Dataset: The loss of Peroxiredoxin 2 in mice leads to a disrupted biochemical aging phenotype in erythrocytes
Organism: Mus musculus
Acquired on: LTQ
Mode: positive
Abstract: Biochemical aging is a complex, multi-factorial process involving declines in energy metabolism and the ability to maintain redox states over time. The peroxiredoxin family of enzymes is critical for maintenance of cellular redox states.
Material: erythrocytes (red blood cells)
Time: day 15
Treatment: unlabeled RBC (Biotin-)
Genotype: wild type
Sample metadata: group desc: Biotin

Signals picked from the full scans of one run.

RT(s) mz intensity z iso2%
375 665.4 2.8e4 - -
375 780.5 2.3e4 - -
375 873.7 2.2e4 - -
375 641.3 2.2e4 - -
375 446.3 2.1e4 - -
375 287.0 1.9e4 - -
375 265.1 1.8e4 - -
375 842.8 1.8e4 - -
375 663.4 1.6e4 - -
375 740.5 1.6e4 - -
375 238.2 1.5e4 - -
375 481.2 1.4e4 - -
375 752.5 1.4e4 - -
375 723.4 1.3e4 - -
375 352.3 1.3e4 - -
375 608.5 1.3e4 - -
375 684.0 1.3e4 - -
375 555.3 1.2e4 - -
375 918.6 1.2e4 - -
375 566.4 1.1e4 - -
375 318.6 3.4e4 - -
375 810.0 3.0e4 - -
375 408.7 3.0e4 - -
375 336.4 2.9e4 - -
375 294.5 2.9e4 - -
375 449.6 2.6e4 - -
375 816.5 2.5e4 - -
375 320.8 2.5e4 - -
375 529.2 2.2e4 - -
375 821.4 2.0e4 - -
375 464.1 1.8e4 - -
375 429.6 1.5e4 - -
375 521.9 1.4e4 - -
375 787.4 1.4e4 - -
375 275.2 1.4e4 - -
375 524.0 1.4e4 - -
375 739.9 1.3e4 - -
375 900.0 1.3e4 - -
375 380.2 1.2e4 - -
375 628.5 1.2e4 - -
375 460.3 1.1e4 - -
375 862.2 1.1e4 - -
375 644.1 7.2e3 - -
376 835.5 5.4e4 - -
376 323.6 4.6e4 - -
376 212.1 4.2e4 - -
376 495.2 3.4e4 - -
376 750.5 3.1e4 - -
376 556.3 3.1e4 - -
376 772.5 2.9e4 - -
376 294.1 2.3e4 - -
376 876.5 2.3e4 - -
376 444.2 2.1e4 - -
376 470.2 2.1e4 - -
376 312.2 2.1e4 - -
376 498.3 2.1e4 - -
376 343.2 2.0e4 - -
376 457.2 2.0e4 - -
376 321.6 2.0e4 - -
376 491.5 1.9e4 - -
376 610.1 1.9e4 - -
376 636.5 1.5e4 - -
376 466.2 1.5e4 - -
376 714.4 1.5e4 - -
376 334.7 1.5e4 - -
376 916.4 1.5e4 - -
376 820.4 1.4e4 - -
376 775.4 1.3e4 - -
376 588.1 1.2e4 - -
376 348.4 1.1e4 - -
376 302.7 5.9e4 - -
376 766.3 4.7e4 1 -
376 409.5 4.2e4 - -
376 874.4 3.6e4 - -
376 519.3 3.6e4 - -
376 332.0 3.1e4 - -
376 502.1 2.5e4 - -
376 872.3 2.1e4 - -
376 540.1 2.0e4 - -
376 475.9 1.8e4 - -
376 739.4 1.8e4 - -
376 848.9 1.6e4 - -
376 536.0 1.4e4 - -
376 261.1 1.4e4 - -
376 866.1 1.4e4 - -
376 366.4 1.3e4 - -
376 347.2 1.2e4 - -
376 901.2 1.2e4 - -
376 899.2 1.1e4 - -
376 905.3 9.7e3 - -
377 855.4 5.6e4 - -
377 503.2 4.3e4 - -
377 850.0 2.6e4 - -
377 222.1 2.4e4 - -
377 702.2 2.3e4 - -
377 801.3 2.0e4 - -
377 477.2 1.9e4 - -
377 841.7 1.7e4 - -
377 870.8 1.7e4 - -
377 530.2 1.6e4 - -
377 584.0 1.5e4 - -
377 803.1 1.4e4 - -
377 549.4 1.2e4 - -
377 594.6 1.1e4 - -
377 622.1 9.6e3 - -
377 305.1 2.0e4 - -
377 248.2 1.8e4 - -
377 221.0 1.7e4 - -
377 263.1 1.5e4 - -
377 443.2 1.3e4 - -
377 476.2 1.3e4 - -
377 508.2 1.2e4 - -
377 706.0 8.4e3 - -
377 699.7 7.4e3 - -
377 317.7 2.3e4 - -
377 439.1 2.2e4 - -
377 286.1 2.2e4 - -
377 226.1 1.9e4 - -
377 878.4 1.1e4 - -
378 383.4 4.1e4 - -
378 810.2 3.0e4 - -
378 322.6 2.6e4 - -
378 570.2 1.8e4 - -
378 634.0 1.1e4 - -
378 348.1 9.0e3 - -
378 219.0 2.9e4 - -
378 284.2 2.4e4 - -
378 257.1 2.3e4 - -
378 251.1 2.2e4 - -
378 305.9 1.5e4 - -
378 424.4 9.1e3 - -
378 799.7 8.7e3 - -
378 431.9 7.6e3 - -
378 563.8 7.3e3 - -
379 246.1 5.9e4 1 -
379 288.1 2.6e4 - -
379 230.1 2.1e4 - -
379 190.1 2.0e4 - -
379 372.4 1.8e4 - -
379 577.9 1.8e4 - -
379 252.1 1.6e4 - -
379 344.0 1.3e4 - -
379 249.0 1.2e4 - -
379 725.6 7.2e3 - -
379 229.1 4.3e4 - -
379 130.2 3.7e4 - -
379 385.3 2.9e4 - -
379 240.1 2.9e4 - -
379 191.1 2.8e4 - -
379 218.1 2.7e4 - -
379 233.1 2.5e4 - -
379 300.1 2.4e4 - -
379 216.2 2.4e4 - -
379 367.3 2.1e4 - -
379 269.2 2.0e4 - -
379 104.2 1.9e4 - -
379 282.2 1.9e4 - -
379 116.2 1.9e4 - -
379 328.2 1.7e4 - -
379 292.0 1.5e4 - -
379 410.4 5.4e4 - -
379 805.5 4.9e4 - -
379 162.1 2.4e4 - -
379 338.0 2.3e4 - -
379 272.1 2.1e4 - -
379 237.1 2.0e4 - -
379 242.1 1.7e4 - -
379 341.9 1.4e4 - -
379 349.1 6.5e3 - -
380 186.1 5.5e4 - -
380 183.1 4.3e4 - -
380 114.2 4.1e4 - -
380 299.1 2.8e4 - -
380 231.1 2.4e4 - -
380 241.2 2.2e4 - -
380 314.2 2.2e4 - -
380 316.1 1.9e4 - -
380 243.1 1.9e4 - -
380 386.4 1.9e4 - -
380 339.1 1.5e4 - -
380 361.2 1.4e4 - -
380 277.1 1.3e4 - -
380 178.1 3.7e4 - -
380 213.1 3.2e4 - -
380 363.9 2.0e4 - -
380 468.9 1.7e4 - -
380 327.2 1.6e4 - -
380 303.1 1.5e4 - -
380 341.3 1.2e4 - -
380 321.2 1.1e4 - -
381 171.2 4.6e4 - -
381 256.2 3.0e4 - -
381 811.1 8.5e3 - -
381 379.2 6.1e3 - -
381 323.4 5.1e4 - -
381 402.4 3.2e4 - -
381 227.1 2.3e4 - -
381 146.2 2.2e4 - -
381 254.1 1.8e4 - -
381 258.1 1.8e4 - -
